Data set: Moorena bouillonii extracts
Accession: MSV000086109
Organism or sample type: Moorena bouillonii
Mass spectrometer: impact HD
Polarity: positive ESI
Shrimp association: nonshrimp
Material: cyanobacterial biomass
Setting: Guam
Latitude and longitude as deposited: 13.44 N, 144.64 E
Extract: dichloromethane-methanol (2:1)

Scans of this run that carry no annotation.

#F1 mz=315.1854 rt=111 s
+++ (>50%) at m/z 187.0926.
+ (<15%) at m/z 315.1856; 269.1771; 251.1664; 227.1270; 214.1140; 213.1099; 209.1148; 209.0792; 199.0937; 188.0964; 173.0760; 171.0970; 171.0598; 159.0951; 157.0427; 147.0932; 147.0571; 145.0412; 131.0601; 129.0443; 117.0430.

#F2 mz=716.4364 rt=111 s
+++ (>50%) at m/z 716.4355; 596.3917; 480.3054.
++ (15-50%) at m/z 657.4146; 656.4144; 597.3952; 540.3278; 511.3356; 481.3080; 395.2500.
+ (<15%) at m/z 658.4151; 598.3989; 571.3589; 541.3317; 512.3428; 482.3111; 445.1558; 433.1364; 431.1431; 427.1505; 396.2518; 291.1830.

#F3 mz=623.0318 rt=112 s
+++ (>50%) at m/z 623.0320; 540.0042.
++ (15-50%) at m/z 558.0152; 477.9857; 475.9901; 455.9831; 393.9645.
+ (<15%) at m/z 541.0082; 478.9867; 457.9789; 415.9667; 413.9713; 373.9560; 353.9482; 351.9509; 337.1692; 331.9449; 329.9496; 309.1932; 289.9321; 269.9247; 235.1158.

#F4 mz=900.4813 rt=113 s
+++ (>50%) at m/z 900.4807.
++ (15-50%) at m/z 343.1708; 325.1591; 275.1044; 257.0926; 247.0708.
+ (<15%) at m/z 678.4144; 580.3349; 467.2848; 361.1802; 344.1737; 331.1764; 326.1617; 313.1637; 307.1464; 287.1053; 276.1082; 261.0878; 248.0745; 239.0805; 229.0605; 211.0478.

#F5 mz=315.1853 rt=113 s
+++ (>50%) at m/z 187.0926.
++ (15-50%) at m/z 213.1098; 199.0930.
+ (<15%) at m/z 315.1867; 269.1770; 227.1265; 214.1145; 209.1147; 209.0782; 188.0958; 173.0749; 171.0957; 171.0602; 159.0941; 157.0424; 147.0935; 147.0568; 145.0414; 143.0616; 131.0604; 129.0450; 107.0566.

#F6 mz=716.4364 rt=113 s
+++ (>50%) at m/z 716.4360; 596.3931; 480.3058.
++ (15-50%) at m/z 657.4166; 656.4141; 597.3959; 540.3273; 511.3373; 481.3092; 395.2494.
+ (<15%) at m/z 713.4818; 598.3978; 571.3557; 541.3324; 512.3429; 482.3106; 455.2732; 446.1596; 445.1577; 431.1443; 396.2533; 291.1838.

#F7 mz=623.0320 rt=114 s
+++ (>50%) at m/z 623.0319; 540.0040.
++ (15-50%) at m/z 558.0148; 477.9861; 475.9901; 455.9834; 393.9645.
+ (<15%) at m/z 541.0065; 478.9836; 457.9775; 415.9665; 413.9717; 373.9573; 353.9475; 351.9523; 331.9446; 329.9498; 290.9160; 289.9320; 287.9366; 269.9242; 125.9662.

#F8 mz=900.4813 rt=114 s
+++ (>50%) at m/z 900.4797.
++ (15-50%) at m/z 343.1702; 325.1591; 247.0708; 229.0588.
+ (<15%) at m/z 678.4089; 580.3346; 473.2997; 467.2876; 361.1819; 344.1746; 331.1762; 326.1626; 313.1651; 308.1503; 307.1484; 275.1042; 257.0921; 248.0748; 239.0809; 217.0611; 211.0468.

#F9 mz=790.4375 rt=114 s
+++ (>50%) at m/z 586.2978.
++ (15-50%) at m/z 790.4370; 587.3012.
+ (<15%) at m/z 773.4284; 772.4262; 730.4121; 713.4038; 712.4019; 652.3804; 627.3522; 588.3042; 585.3406; 568.3315; 567.3282; 527.2769; 526.2751; 507.3049; 502.2480; 501.2429; 466.2526; 441.2204; 381.1972.

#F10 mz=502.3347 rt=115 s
+++ (>50%) at m/z 114.1006.
++ (15-50%) at m/z 502.3343.
+ (<15%) at m/z 411.1134; 242.1610; 219.1575; 161.1138; 160.1112; 115.1047; 109.0737; 95.0555; 72.0479.

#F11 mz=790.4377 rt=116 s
+++ (>50%) at m/z 586.2977.
++ (15-50%) at m/z 790.4378; 587.3015.
+ (<15%) at m/z 773.4296; 772.4272; 730.4189; 714.4180; 713.4087; 712.4050; 652.3834; 627.3510; 588.3042; 567.3271; 527.2770; 526.2763; 507.3048; 502.2474; 501.2451; 467.2544; 466.2532; 441.2199; 381.1962.

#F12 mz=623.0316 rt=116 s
+++ (>50%) at m/z 623.0312; 540.0044.
++ (15-50%) at m/z 558.0154; 477.9857; 475.9903; 455.9829; 393.9640.
+ (<15%) at m/z 541.0064; 457.9794; 415.9658; 413.9713; 353.9468; 351.9518; 331.9442; 289.9329.

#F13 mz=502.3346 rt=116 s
+++ (>50%) at m/z 114.1006.
++ (15-50%) at m/z 502.3342.
+ (<15%) at m/z 219.1590; 161.1145; 160.1116; 115.1036; 72.0468.

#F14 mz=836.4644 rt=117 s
+++ (>50%) at m/z 836.4644.
+ (<15%) at m/z 684.3279; 683.3302; 682.3267; 569.2642; 568.2630; 567.2604; 458.1695; 386.1447.

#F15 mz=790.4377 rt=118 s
+++ (>50%) at m/z 586.2979.
++ (15-50%) at m/z 790.4360; 587.3013.
+ (<15%) at m/z 773.4254; 772.4263; 730.4164; 714.4163; 712.4033; 652.3833; 627.3478; 592.3594; 588.3055; 567.3311; 527.2795; 526.2758; 507.3040; 502.2498; 501.2447; 467.2603; 466.2533; 441.2209; 381.1962.

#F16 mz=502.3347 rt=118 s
+++ (>50%) at m/z 114.1006.
++ (15-50%) at m/z 502.3343.
+ (<15%) at m/z 160.1115; 115.1040; 72.0467.

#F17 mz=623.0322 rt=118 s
+++ (>50%) at m/z 623.0319; 540.0043.
++ (15-50%) at m/z 558.0156; 477.9860; 475.9903; 455.9829; 393.9642.
+ (<15%) at m/z 541.0051; 457.9784; 415.9669; 413.9708; 353.9477; 351.9516; 331.9444; 289.9304; 269.9247.

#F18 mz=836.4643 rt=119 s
+++ (>50%) at m/z 836.4634.
+ (<15%) at m/z 684.3265; 683.3293; 682.3261; 569.2620; 568.2646; 567.2609; 458.1691; 386.1454.

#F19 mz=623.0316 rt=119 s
+++ (>50%) at m/z 623.0316; 540.0037.
++ (15-50%) at m/z 558.0154; 477.9855; 475.9904; 455.9832; 393.9638.
+ (<15%) at m/z 541.0062; 457.9783; 415.9673; 413.9702; 353.9478; 351.9512; 331.9444; 290.9168; 289.9315; 269.9238.

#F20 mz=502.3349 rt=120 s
+++ (>50%) at m/z 114.1006.
++ (15-50%) at m/z 502.3343.
+ (<15%) at m/z 161.1145; 160.1112; 115.1043; 72.0471.

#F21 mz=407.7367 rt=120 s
+++ (>50%) at m/z 156.0254; 116.0438; 100.0832.
++ (15-50%) at m/z 397.2990; 333.1177; 292.1611; 243.1561; 182.0979; 168.0274; 137.1081; 121.0384; 114.9941.
+ (<15%) at m/z 405.1770; 345.1153; 270.1923; 264.1107; 246.0978; 208.0616; 201.1054; 182.0440; 135.0559; 70.0312.

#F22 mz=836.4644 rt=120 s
+++ (>50%) at m/z 836.4640.
+ (<15%) at m/z 684.3278; 683.3292; 682.3265; 569.2632; 568.2639; 567.2599; 458.1680; 440.1560; 386.1446.

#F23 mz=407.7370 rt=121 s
+++ (>50%) at m/z 156.0256; 116.0437; 100.0831.
++ (15-50%) at m/z 397.3006; 292.1613; 243.1552; 182.0980; 168.0273; 137.1078; 121.0391; 114.9939.
+ (<15%) at m/z 405.1737; 333.1176; 270.1939; 264.1084; 246.0986; 208.0615; 201.1055; 182.0440; 161.1102; 135.0558; 102.0259.

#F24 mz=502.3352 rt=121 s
+++ (>50%) at m/z 114.1006.
++ (15-50%) at m/z 502.3338.
+ (<15%) at m/z 341.1325; 161.1160; 160.1113; 115.1043; 72.0469.

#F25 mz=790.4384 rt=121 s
+++ (>50%) at m/z 586.2975.
++ (15-50%) at m/z 790.4370; 587.3013.
+ (<15%) at m/z 773.4325; 772.4271; 730.4117; 712.4054; 652.3838; 627.3491; 588.3062; 567.3307; 527.2774; 526.2758; 507.3039; 502.2458; 501.2431; 466.2545; 441.2195; 381.1982; 290.1436; 156.0802; 128.0815.

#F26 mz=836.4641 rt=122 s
+++ (>50%) at m/z 836.4645.
+ (<15%) at m/z 684.3290; 683.3303; 682.3265; 569.2620; 568.2634; 567.2606; 458.1678; 386.1451.

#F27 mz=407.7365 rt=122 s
+++ (>50%) at m/z 156.0257; 116.0437; 100.0830.
++ (15-50%) at m/z 397.2997; 333.1174; 292.1624; 243.1556; 182.0983; 182.0437; 168.0267; 137.1081; 121.0386; 114.9943.
+ (<15%) at m/z 270.1927; 264.1090; 246.0979; 208.0621; 161.0377; 157.0282; 135.0561; 102.0265; 70.0316.

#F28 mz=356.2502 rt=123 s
+++ (>50%) at m/z 117.0430.
++ (15-50%) at m/z 152.0843; 131.0595; 105.0418; 91.0243.
+ (<15%) at m/z 157.0795; 147.0929; 146.0732; 145.0781; 141.0452; 133.0398; 129.0441; 123.0547; 121.0737; 119.0582; 118.0453; 115.0272; 109.0740; 107.0565; 95.0553; 93.0403; 79.0220.

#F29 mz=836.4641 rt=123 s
+++ (>50%) at m/z 836.4642.
+ (<15%) at m/z 684.3289; 683.3298; 682.3263; 569.2614; 568.2635; 567.2602; 458.1678; 440.1574; 418.1750; 386.1437.

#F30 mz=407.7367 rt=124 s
+++ (>50%) at m/z 156.0255; 116.0442; 100.0831.
++ (15-50%) at m/z 397.2985; 333.1172; 292.1619; 243.1557; 182.0978; 168.0272; 137.1078; 121.0385; 114.9942.
+ (<15%) at m/z 405.1772; 270.1936; 264.1090; 246.0982; 208.0629; 182.0438; 161.1112; 135.0564; 102.0258; 101.0857.

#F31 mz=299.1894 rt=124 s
+++ (>50%) at m/z 145.0779.
++ (15-50%) at m/z 299.1893.
+ (<15%) at m/z 284.1636; 282.2679; 238.1567; 211.1322; 198.1197; 197.1142; 185.1142; 183.0978; 171.0962; 169.0809; 159.0945; 157.0791; 147.0943; 146.0811; 143.0631; 131.0612; 130.0518; 129.0448; 121.0758; 119.0582.

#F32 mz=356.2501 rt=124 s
+++ (>50%) at m/z 117.0431.
++ (15-50%) at m/z 152.0858; 133.0396; 131.0601; 115.0262; 105.0414; 91.0240.
+ (<15%) at m/z 169.0823; 164.0848; 157.0784; 147.0551; 146.0725; 145.0751; 143.0616; 141.0465; 121.0741; 118.0478; 107.0564; 105.0045; 95.0560; 93.0403; 81.0379.

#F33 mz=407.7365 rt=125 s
+++ (>50%) at m/z 156.0257; 116.0440; 100.0832.
++ (15-50%) at m/z 292.1622; 182.0984; 168.0268; 137.1083; 121.0383; 114.9946.
+ (<15%) at m/z 397.2996; 333.1167; 270.1938; 246.0966; 243.1569; 208.0615; 182.0442; 161.1107; 157.0288; 135.0561; 102.0262; 101.0865; 70.0315.

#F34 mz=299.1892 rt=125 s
+++ (>50%) at m/z 145.0777.
++ (15-50%) at m/z 299.1893.
+ (<15%) at m/z 284.1656; 282.2681; 211.1311; 198.1189; 197.1145; 183.0986; 171.0977; 169.0801; 159.0951; 157.0782; 147.0937; 146.0803; 143.0623; 133.0755; 131.0610; 130.0530; 129.0441; 119.0591; 105.0419; 93.0397.

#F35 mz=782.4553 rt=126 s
+++ (>50%) at m/z 782.4545; 142.0624.
++ (15-50%) at m/z 199.1262.
+ (<15%) at m/z 698.4079; 697.3993; 669.3756; 667.3912; 584.3154; 555.3102; 554.3040; 504.3215; 470.2561; 469.2467; 407.2300; 292.1621; 263.1261; 229.1392; 168.0811; 168.0270; 156.0794; 143.0666; 114.0644.

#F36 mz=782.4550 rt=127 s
+++ (>50%) at m/z 782.4551; 142.0625.
++ (15-50%) at m/z 554.3035; 199.1261; 114.0641.
+ (<15%) at m/z 698.4033; 697.4019; 669.3778; 667.3914; 585.3135; 584.3160; 555.3077; 520.3155; 504.3229; 469.2498; 407.2310; 292.1624; 276.1630; 229.1397; 168.0813; 168.0266; 143.0664.

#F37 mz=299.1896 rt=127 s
+++ (>50%) at m/z 145.0780.
++ (15-50%) at m/z 299.1892.
+ (<15%) at m/z 284.1641; 282.2659; 197.1146; 185.1124; 183.0974; 171.0951; 169.0809; 159.0955; 157.0783; 155.0641; 147.0929; 146.0819; 143.0615; 131.0607; 130.0517; 129.0444; 121.0750; 117.0436; 105.0422; 95.0552.

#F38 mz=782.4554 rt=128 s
+++ (>50%) at m/z 782.4549; 142.0626.
++ (15-50%) at m/z 554.3044; 199.1260; 114.0643.
+ (<15%) at m/z 698.4043; 697.4012; 669.3815; 667.3901; 584.3151; 555.3053; 504.3224; 469.2478; 292.1624; 264.1104; 263.1260; 229.1389; 168.0814; 168.0270; 156.0799; 143.0667; 86.0655.

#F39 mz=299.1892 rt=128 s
+++ (>50%) at m/z 145.0778.
++ (15-50%) at m/z 299.1892.
+ (<15%) at m/z 284.1652; 282.2672; 253.1821; 211.1317; 198.1201; 197.1143; 185.1138; 171.0958; 169.0807; 159.0944; 157.0779; 147.0936; 146.0813; 143.0615; 133.0760; 131.0605; 130.0526; 121.0749; 119.0595; 117.0427.

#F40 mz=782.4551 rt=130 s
+++ (>50%) at m/z 782.4548; 142.0627.
++ (15-50%) at m/z 554.3025; 199.1258; 114.0642.
+ (<15%) at m/z 766.4589; 698.4022; 697.4011; 667.3878; 584.3128; 555.3078; 520.3179; 504.3228; 469.2487; 407.2299; 388.1593; 292.1630; 229.1394; 168.0808; 168.0271; 156.0798; 143.0654.

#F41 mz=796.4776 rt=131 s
+++ (>50%) at m/z 796.4749; 156.0797.
++ (15-50%) at m/z 794.4548; 711.4196; 554.3060; 243.1560; 213.1427; 182.0984; 128.0813.
+ (<15%) at m/z 712.4315; 669.3795; 584.3234; 552.2842; 469.2469; 467.2332; 445.1554; 423.2600; 292.1589; 290.1453; 234.0784; 157.0827; 100.0831.

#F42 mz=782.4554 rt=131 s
+++ (>50%) at m/z 782.4550; 142.0627.
++ (15-50%) at m/z 697.4010; 554.3035; 199.1260; 114.0641.
+ (<15%) at m/z 766.4604; 698.4056; 669.3779; 667.3892; 584.3141; 555.3074; 504.3222; 469.2491; 388.1613; 292.1613; 229.1394; 168.0812; 168.0267; 156.0794; 143.0663; 86.0654.

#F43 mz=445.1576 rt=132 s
+++ (>50%) at m/z 445.1575.
+ (<15%) at m/z 443.2415; 443.1348; 425.3023; 415.1143; 364.1955; 362.1788; 361.1736; 360.1672; 355.1191; 341.2407; 315.0871; 309.0608; 281.0693; 261.0753; 244.0952; 233.0801; 178.0648; 139.9919; 119.0589; 117.0426; 105.0406.

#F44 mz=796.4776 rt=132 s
+++ (>50%) at m/z 796.4758; 156.0795.
++ (15-50%) at m/z 794.4530; 711.4285; 554.3137; 391.2389; 243.1562; 213.1420; 182.0996; 128.0819; 100.0835.
+ (<15%) at m/z 693.4178; 669.3704; 665.4310; 584.3178; 552.2870; 469.2466; 467.2369; 445.1558; 423.2581; 234.0794; 157.0837.

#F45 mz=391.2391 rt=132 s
+++ (>50%) at m/z 391.2394.
++ (15-50%) at m/z 299.0956; 148.9996.
+ (<15%) at m/z 389.2178; 389.1681; 357.1135; 349.1902; 341.1065; 317.1083; 300.1018; 292.1644; 286.0854; 281.0811; 255.1040; 205.1000; 162.0712; 161.1123; 131.0235; 121.0393; 117.0436; 116.0440; 86.0665.

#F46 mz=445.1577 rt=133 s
+++ (>50%) at m/z 445.1569.
+ (<15%) at m/z 443.2416; 442.2472; 425.2950; 364.1967; 361.1673; 360.1664; 315.0888; 310.0663; 309.0633; 281.0687; 261.0779; 244.0979; 233.0801; 183.0957; 159.0936; 139.9908; 121.0400; 119.0596; 117.0429; 105.0415; 105.0067.

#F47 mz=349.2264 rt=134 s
+++ (>50%) at m/z 349.2267.
++ (15-50%) at m/z 182.0441; 105.0413.
+ (<15%) at m/z 197.1171; 194.0431; 167.9734; 167.0638; 162.0352; 161.1115; 160.0298; 157.0782; 145.0781; 143.0632; 131.0590; 129.0431; 119.0608; 117.0419; 111.9938; 109.0718; 103.0276; 93.0394; 91.0226.

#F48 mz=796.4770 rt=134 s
+++ (>50%) at m/z 796.4750; 156.0794.
++ (15-50%) at m/z 711.4241; 554.3105; 213.1433; 182.0984; 128.0819.
+ (<15%) at m/z 794.4544; 793.4979; 693.4237; 584.3229; 555.3130; 552.2865; 469.2542; 451.2520; 445.1552; 424.2636; 423.2592; 391.2343; 243.1552; 157.0844; 100.0833.

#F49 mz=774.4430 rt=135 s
+++ (>50%) at m/z 774.4449; 714.4216; 654.4001.
++ (15-50%) at m/z 771.5283; 715.4235; 655.4013; 595.3795; 594.3749; 569.3434; 509.3211.
+ (<15%) at m/z 772.5278; 772.4268; 716.4310; 570.3508; 562.3514; 510.3268; 447.1537; 446.1642; 445.1583; 407.2696; 391.2380; 349.2299.

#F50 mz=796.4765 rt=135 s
+++ (>50%) at m/z 796.4739; 156.0794.
++ (15-50%) at m/z 793.5040; 711.4208; 243.1569; 213.1424; 182.0974; 128.0813; 100.0831.
+ (<15%) at m/z 794.4505; 712.4287; 669.3773; 665.4288; 555.3075; 554.3039; 469.2476; 447.1518; 445.1566; 423.2603; 391.2362; 292.1596; 157.0830.

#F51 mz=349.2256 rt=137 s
+++ (>50%) at m/z 349.2265; 105.0416.
++ (15-50%) at m/z 145.0777; 143.0623; 117.0432; 107.0567; 91.0246.
+ (<15%) at m/z 237.0719; 217.0823; 215.0712; 191.0651; 185.0758; 182.0444; 167.9716; 159.0557; 157.0789; 131.0614; 129.0444; 111.9938; 109.0351; 93.0396; 79.0220.

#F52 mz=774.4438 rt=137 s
+++ (>50%) at m/z 774.4434; 771.5272; 714.4218; 654.3984.
++ (15-50%) at m/z 772.5286; 715.4231; 655.3988; 595.3786; 594.3755; 569.3434; 509.3235.
+ (<15%) at m/z 772.4346; 716.4289; 656.4025; 570.3480; 507.2939; 445.1571; 407.2740; 349.2269; 319.2191; 306.1352; 293.1343.

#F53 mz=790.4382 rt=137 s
+++ (>50%) at m/z 586.2990.
++ (15-50%) at m/z 790.4363; 587.3028; 526.2757.
+ (<15%) at m/z 788.4579; 772.4277; 771.4594; 770.4541; 588.3035; 527.2822; 501.2430; 466.2530; 445.1582; 441.2198; 418.1725; 391.2393; 349.2241; 319.2176; 292.1635; 213.1438; 156.0793; 100.0833.

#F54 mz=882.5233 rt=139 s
+++ (>50%) at m/z 882.5234.
+ (<15%) at m/z 880.5075; 850.4923; 850.2429; 790.2255; 769.4760; 768.4592; 767.4591; 658.3665; 640.3534; 587.3535; 586.3482; 581.2898; 573.3110; 337.1421; 336.2285; 335.2238; 319.2132; 243.1578; 222.1333.

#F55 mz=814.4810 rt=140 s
+++ (>50%) at m/z 156.0797.
++ (15-50%) at m/z 814.4797; 812.4647; 797.4760; 796.4717; 545.2769; 418.1737; 397.3006; 290.1460; 243.1562; 213.1427; 128.0818; 100.0835.
+ (<15%) at m/z 727.4139; 709.4027; 554.3030; 467.2311; 419.1772; 333.1182; 182.0978; 157.0826; 156.0262.

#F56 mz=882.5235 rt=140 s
+++ (>50%) at m/z 882.5240.
+ (<15%) at m/z 880.5189; 880.4850; 850.2460; 826.2048; 792.2321; 791.2253; 790.2266; 769.4655; 768.4608; 767.4603; 696.3641; 658.3642; 587.3511; 586.3436; 513.3016; 423.2083; 335.2256; 222.1304.

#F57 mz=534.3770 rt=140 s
+++ (>50%) at m/z 146.0945.
++ (15-50%) at m/z 534.3751; 100.0826.
+ (<15%) at m/z 532.3915; 531.3819; 389.2628; 261.1359; 243.1248; 215.1259; 189.0713; 173.1119; 163.0903; 162.0700; 161.0745; 159.0952; 153.0313; 147.0967; 145.0780; 135.0556; 135.0188; 121.0758; 109.0734.

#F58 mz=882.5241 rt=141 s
+++ (>50%) at m/z 882.5229.
+ (<15%) at m/z 880.5085; 864.2452; 852.2474; 851.2482; 850.2477; 826.2024; 792.2187; 791.2262; 790.2221; 769.4658; 768.4621; 767.4595; 658.3710; 640.3620; 586.3441; 445.1562; 335.2251; 222.1321.

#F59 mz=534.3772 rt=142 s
+++ (>50%) at m/z 146.0939.
++ (15-50%) at m/z 534.3745; 531.3826; 109.0735; 100.0828.
+ (<15%) at m/z 532.3889; 446.3156; 445.3062; 389.2620; 261.1363; 243.1223; 215.1284; 189.0722; 173.1124; 162.0705; 161.1096; 161.0752; 153.0319; 147.0954; 135.0572; 119.0584; 107.0581.

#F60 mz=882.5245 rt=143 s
+++ (>50%) at m/z 882.5236.
+ (<15%) at m/z 866.2339; 865.2437; 864.2425; 852.2437; 851.2510; 850.2454; 828.1983; 827.2072; 826.2020; 806.2108; 804.2224; 792.2180; 791.2272; 790.2228; 768.4616; 767.4604; 658.3636; 586.3453; 577.0624; 200.0183; 182.0073.
